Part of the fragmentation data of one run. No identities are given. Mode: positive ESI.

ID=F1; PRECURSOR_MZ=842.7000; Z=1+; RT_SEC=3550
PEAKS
184.0267 : 1.000
701.6647 : 0.670
782.6565 : 0.205
824.7378 : 0.205
783.6130 : 0.162
657.6015 : 0.151
185.0201 : 0.060
505.2363 : 0.059
680.6992 : 0.048
825.6866 : 0.040

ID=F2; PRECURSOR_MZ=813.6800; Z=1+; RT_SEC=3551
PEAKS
475.3788 : 1.000
184.0422 : 0.986
628.5854 : 0.829
474.3688 : 0.820
795.6864 : 0.567
339.2653 : 0.133
340.2721 : 0.107
672.6656 : 0.099
390.2669 : 0.096
391.2471 : 0.087

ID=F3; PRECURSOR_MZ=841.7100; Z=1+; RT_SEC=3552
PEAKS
184.0139 : 1.000
781.6664 : 0.703
782.6564 : 0.631
656.5858 : 0.470
823.7034 : 0.267
679.7589 : 0.167
783.5935 : 0.113
700.6140 : 0.050
655.6069 : 0.045
780.6450 : 0.043

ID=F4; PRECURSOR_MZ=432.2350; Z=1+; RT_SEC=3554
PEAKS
415.2027 : 1.000
320.8510 : 0.348
322.8915 : 0.187
414.2684 : 0.152
344.0964 : 0.061
321.9429 : 0.040

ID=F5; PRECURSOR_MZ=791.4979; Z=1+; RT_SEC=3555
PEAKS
606.5761 : 1.000
435.4313 : 0.342
184.0249 : 0.224
417.4509 : 0.164
605.5651 : 0.107
650.5778 : 0.089
774.5118 : 0.067
321.9506 : 0.065
185.0136 : 0.046

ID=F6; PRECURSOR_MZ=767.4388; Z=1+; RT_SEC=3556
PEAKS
626.5432 : 1.000
393.3665 : 0.906
184.0051 : 0.425
375.3567 : 0.315
750.4909 : 0.301
707.5133 : 0.183
749.8660 : 0.159
708.5331 : 0.142
339.9677 : 0.128
711.5375 : 0.068

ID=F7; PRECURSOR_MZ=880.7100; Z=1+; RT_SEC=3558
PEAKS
184.0199 : 1.000
739.7545 : 0.224
621.4655 : 0.095
184.9912 : 0.064
793.5858 : 0.056
821.5587 : 0.045
592.5287 : 0.039
579.6226 : 0.038
286.9405 : 0.036
862.6555 : 0.031

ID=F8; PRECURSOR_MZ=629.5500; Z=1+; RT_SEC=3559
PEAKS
341.2812 : 1.000
264.2285 : 0.542
342.2817 : 0.445
345.2445 : 0.238
343.2711 : 0.232
271.1814 : 0.103
289.2187 : 0.064
611.6775 : 0.054
267.2744 : 0.051
612.5665 : 0.049

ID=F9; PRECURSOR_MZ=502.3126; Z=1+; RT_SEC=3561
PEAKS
485.3941 : 1.000
361.2446 : 0.283
484.3369 : 0.106
493.6935 : 0.074
264.2022 : 0.069
404.4649 : 0.068
446.3723 : 0.045

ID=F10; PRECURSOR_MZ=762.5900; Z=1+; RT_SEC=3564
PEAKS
184.0120 : 1.000
577.5070 : 0.255
184.9947 : 0.232
185.9982 : 0.091

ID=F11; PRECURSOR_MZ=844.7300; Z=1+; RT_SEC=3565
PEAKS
183.9842 : 1.000
659.6149 : 0.146
184.9910 : 0.107
826.7142 : 0.104
682.6735 : 0.078
785.5567 : 0.047
825.7298 : 0.042

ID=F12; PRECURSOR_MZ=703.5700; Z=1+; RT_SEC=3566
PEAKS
183.9949 : 1.000
685.5869 : 0.182
364.2349 : 0.120
365.2476 : 0.111
340.2620 : 0.033

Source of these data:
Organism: Homo sapiens
Instrument: LTQ Orbitrap Velos
Preparation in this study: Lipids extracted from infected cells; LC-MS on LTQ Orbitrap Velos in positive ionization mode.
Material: cells
Method: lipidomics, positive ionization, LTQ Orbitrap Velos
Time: 48 h post-infection
Strain: 2B4
Dose: MOI 5
Treatment: mock infection
Title: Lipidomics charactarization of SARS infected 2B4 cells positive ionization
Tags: proteomics
Accession: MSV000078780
